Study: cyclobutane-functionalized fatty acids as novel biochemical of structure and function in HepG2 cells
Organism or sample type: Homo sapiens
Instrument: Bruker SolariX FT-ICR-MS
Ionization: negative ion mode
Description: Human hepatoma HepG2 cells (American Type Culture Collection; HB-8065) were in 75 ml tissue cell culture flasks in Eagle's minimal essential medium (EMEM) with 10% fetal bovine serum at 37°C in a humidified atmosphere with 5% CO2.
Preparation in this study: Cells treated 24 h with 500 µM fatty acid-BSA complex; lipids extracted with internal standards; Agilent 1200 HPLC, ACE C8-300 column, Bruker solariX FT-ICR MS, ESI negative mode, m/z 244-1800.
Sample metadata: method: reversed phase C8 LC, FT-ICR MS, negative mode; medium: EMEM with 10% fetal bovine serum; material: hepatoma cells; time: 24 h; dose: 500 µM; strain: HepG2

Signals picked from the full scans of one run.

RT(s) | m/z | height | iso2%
1690 | 961.777 | 3.0e5 | -
1691 | 947.720 | 1.9e5 | -
1693 | 947.735 | 4.7e5 | -
1693 | 921.723 | 2.0e5 | -
1693 | 758.552 | 2.0e5 | -
1694 | 949.769 | 1.4e6 | -
1694 | 1000.793 | 2.9e5 | -
1694 | 973.748 | 2.3e5 | -
1696 | 1001.805 | 3.5e5 | -
1698 | 976.794 | 4.3e5 | -
1706 | 887.708 | 7.5e6 | 20
1706 | 295.924 | 4.4e5 | -
1713 | 892.491 | 1.9e5 | -
1715 | 975.792 | 1.4e6 | 21
1715 | 949.778 | 9.0e5 | 20
1715 | 1001.806 | 5.2e5 | -
1715 | 718.523 | 3.9e5 | -
1717 | 875.709 | 3.3e5 | -
1717 | 901.723 | 2.9e5 | -
1717 | 945.748 | 1.8e5 | -
1721 | 1003.820 | 2.4e5 | -
1721 | 1322.013 | 1.9e5 | -
1723 | 989.807 | 2.1e5 | -
1723 | 1272.001 | 1.9e5 | -
1724 | 1323.017 | 1.8e5 | -
1724 | 1298.016 | 5.3e5 | -
1724 | 963.792 | 2.4e5 | -
1725 | 1296.001 | 4.4e5 | -
1726 | 1324.029 | 2.8e5 | -
1727 | 1004.824 | 1.9e5 | -
1730 | 920.521 | 2.3e5 | -
1733 | 929.752 | 4.1e5 | -
1733 | 1300.030 | 3.8e5 | -
1735 | 903.739 | 7.5e5 | 23
1737 | 930.756 | 2.4e5 | -
1739 | 877.725 | 4.6e5 | -
1747 | 1301.036 | 2.5e5 | -
1749 | 1200.954 | 2.0e5 | -
1750 | 948.550 | 2.4e5 | -
1750 | 1252.982 | 2.0e5 | -
1753 | 931.768 | 2.7e5 | -
1754 | 1226.970 | 2.5e5 | -
1755 | 905.754 | 2.0e5 | -
1757 | 1201.965 | 2.8e5 | -
1757 | 1225.966 | 2.8e5 | -
1758 | 1199.952 | 2.5e5 | -
1760 | 1202.970 | 2.7e5 | -
1766 | 1227.981 | 6.7e5 | -
1766 | 1280.009 | 2.8e5 | -
1767 | 1253.995 | 5.8e5 | -
1768 | 976.580 | 2.3e5 | -
1768 | 1281.011 | 1.9e5 | -
1769 | 776.525 | 1.5e6 | -
1769 | 1254.998 | 6.2e5 | -
1769 | 1228.985 | 5.9e5 | -
1771 | 1257.013 | 5.9e5 | -
1775 | 1283.027 | 2.1e5 | -
1777 | 1282.022 | 2.6e5 | -
1778 | 1231.000 | 5.8e5 | -
1778 | 1258.018 | 2.7e5 | -
1779 | 777.528 | 7.1e5 | -
1781 | 1211.953 | 2.2e5 | -
1784 | 750.511 | 4.8e5 | -
1784 | 747.548 | 3.1e5 | -
1838 | 772.567 | 2.1e5 | -
1845 | 751.514 | 2.6e5 | -
1908 | 857.651 | 1.9e5 | -
1978 | 827.081 | 2.0e5 | -
2082 | 793.513 | 2.2e5 | -
2133 | 803.543 | 4.9e5 | -
2174 | 802.539 | 8.9e5 | -
2250 | 857.651 | 2.0e5 | -
2430 | 1449.909 | 2.5e5 | -
2441 | 1424.898 | 3.6e5 | -
2448 | 1423.896 | 3.8e5 | -
2456 | 1425.902 | 2.4e5 | -
2461 | 1398.886 | 3.7e5 | -
2463 | 1397.882 | 4.4e5 | -
2480 | 1425.902 | 1.9e5 | -
2485 | 1399.890 | 1.9e5 | -
2489 | 1372.874 | 2.4e5 | -
2506 | 1371.871 | 3.0e5 | -
2577 | 1451.926 | 1.9e5 | -
2656 | 1451.926 | 3.3e5 | -
2660 | 1024.760 | 2.0e5 | -
2663 | 1426.914 | 4.9e5 | -
2670 | 1452.930 | 3.0e5 | -
2683 | 1425.911 | 5.7e5 | -
2693 | 1427.916 | 2.6e5 | -
2727 | 1399.898 | 4.6e5 | 50
3005 | 1454.945 | 2.5e5 | -
3050 | 1453.942 | 2.2e5 | -
3058 | 1429.933 | 2.1e5 | -
3061 | 1427.925 | 4.4e5 | -
3067 | 1428.929 | 4.3e5 | -
3067 | 870.523 | 2.1e5 | -
3068 | 1401.913 | 2.2e5 | -
3071 | 860.503 | 2.8e5 | -
3072 | 855.571 | 4.6e5 | -
3072 | 896.537 | 2.5e5 | -
